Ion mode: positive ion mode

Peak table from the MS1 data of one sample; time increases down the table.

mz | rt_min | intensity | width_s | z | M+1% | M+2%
560.529 | 17.73 | 9.9e1 | 8 | - | - | -
643.591 | 17.73 | 9.3e1 | 10 | - | - | -
641.580 | 17.73 | 8.2e1 | 5 | - | - | -
496.484 | 17.73 | 6.5e1 | 4 | - | - | -
601.546 | 17.74 | 9.9e1 | 3 | - | - | -
579.555 | 17.74 | 9.3e1 | 4 | - | - | -
691.680 | 17.74 | 9.3e1 | 3 | - | - | -
600.548 | 17.74 | 8.0e1 | 4 | - | - | -
561.528 | 17.74 | 7.8e1 | 5 | - | - | -
802.800 | 17.74 | 6.4e1 | 4 | - | - | -
497.506 | 17.74 | 3.9e1 | 5 | - | - | -
784.790 | 17.74 | 2.5e1 | 5 | - | - | -
536.520 | 17.75 | 1.2e2 | 4 | - | - | -
716.705 | 17.75 | 1.1e2 | 3 | - | - | -
686.661 | 17.75 | 1.1e2 | 3 | - | - | -
659.629 | 17.75 | 1.0e2 | 6 | - | - | -
677.679 | 17.75 | 9.6e1 | 4 | - | - | -
734.767 | 17.75 | 6.9e1 | 5 | - | - | -
741.883 | 17.75 | 6.5e1 | 5 | - | - | -
574.542 | 17.76 | 1.1e2 | 10 | - | - | -
591.565 | 17.76 | 1.1e2 | 6 | - | - | -
680.688 | 17.76 | 9.7e1 | 8 | - | - | -
706.714 | 17.76 | 9.6e1 | 6 | - | - | -
526.532 | 17.76 | 9.2e1 | 7 | - | - | -
520.489 | 17.76 | 6.8e1 | 5 | - | - | -
521.482 | 17.76 | 5.2e1 | 4 | - | - | -
524.520 | 17.77 | 1.2e2 | 4 | - | - | -
537.526 | 17.77 | 7.7e1 | 5 | - | - | -
523.511 | 17.77 | 7.2e1 | 2 | - | - | -
655.606 | 17.77 | 6.9e1 | 6 | - | - | -
469.941 | 17.77 | 6.6e1 | 7 | - | - | -
544.485 | 17.77 | 5.1e1 | 4 | - | - | -
406.338 | 17.77 | 4.3e1 | 3 | - | - | -
651.650 | 17.78 | 1.2e2 | 6 | - | - | -
581.584 | 17.78 | 1.1e2 | 10 | - | - | -
614.566 | 17.78 | 1.0e2 | 5 | - | - | -
510.500 | 17.79 | 7.9e1 | 7 | - | - | -
104.508 | 17.82 | 8.9e1 | 2 | - | - | -
147.968 | 17.83 | 4.6e1 | 4 | - | - | -
110.523 | 17.86 | 4.7e1 | 6 | - | - | -
